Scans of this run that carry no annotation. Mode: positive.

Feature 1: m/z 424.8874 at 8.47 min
423.364:9 355.025:10 327.906:10 288.920:72 247.120:19 246.119:12 246.107:15 245.123:32 245.111:54 239.147:100 229.001:10 220.953:21 220.933:53 203.074:15

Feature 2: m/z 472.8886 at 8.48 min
471.350:13 402.898:11 336.932:20 336.925:21 336.920:15 311.034:12 275.893:12 272.945:16 226.954:44 225.051:15 206.908:13 200.971:27 200.950:100 198.955:16

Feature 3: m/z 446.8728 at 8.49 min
445.279:33 439.240:28 431.940:27 431.351:25 378.840:33 342.980:28 324.128:25 294.941:37 265.864:37 245.002:28 242.926:53 226.953:100 225.048:74 204.071:24

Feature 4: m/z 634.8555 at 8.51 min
546.783:8 518.902:8 430.917:25 381.030:9 362.929:40 361.026:8 360.889:7 338.934:8 265.041:8 256.964:16 255.169:7 226.952:100 225.057:20 200.951:16

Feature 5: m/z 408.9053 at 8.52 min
379.023:29 368.952:16 341.034:19 307.223:15 306.003:16 272.945:54 226.990:16 226.949:21 226.892:22 218.874:14 216.918:21 198.957:25 197.191:15 195.121:100

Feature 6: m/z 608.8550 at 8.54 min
564.802:9 542.922:10 472.904:25 441.912:10 404.906:40 345.084:9 336.927:90 304.910:12 256.949:10 242.931:14 226.951:100 225.052:23 216.919:23 200.953:45

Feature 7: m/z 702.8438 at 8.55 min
697.924:6 526.855:5 498.914:7 498.887:6 431.920:7 430.915:44 363.951:5 362.929:13 342.986:6 308.939:6 242.943:8 226.952:100 225.054:11 220.934:6

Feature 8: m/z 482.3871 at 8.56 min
468.452:13 465.429:15 387.987:31 380.747:14 361.028:18 310.181:15 285.180:21 283.172:100 278.895:33 250.915:19 228.897:15 226.948:46 216.931:22 216.924:20

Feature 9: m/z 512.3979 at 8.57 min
452.479:16 382.935:21 379.908:15 327.202:100 323.144:15 310.907:15 307.813:16 306.928:18 272.917:17 246.962:17 242.929:43 226.951:88 226.898:31 225.051:33

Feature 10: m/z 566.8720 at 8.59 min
498.825:6 430.914:11 371.226:6 371.158:6 362.949:6 362.925:42 361.021:7 294.948:7 294.934:13 242.923:8 226.982:13 226.951:100 225.052:10 198.956:12

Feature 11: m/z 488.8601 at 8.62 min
446.912:19 439.047:26 432.990:19 428.807:25 420.945:20 391.340:19 381.804:21 337.801:18 332.861:18 322.965:69 321.817:20 284.960:32 226.956:100 216.923:52

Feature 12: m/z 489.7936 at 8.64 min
472.794:50 422.989:58 422.882:69 381.801:40 372.906:31 355.852:31 323.936:34 318.788:36 288.919:100 284.954:31 251.865:34 226.950:97 218.922:35 216.926:98
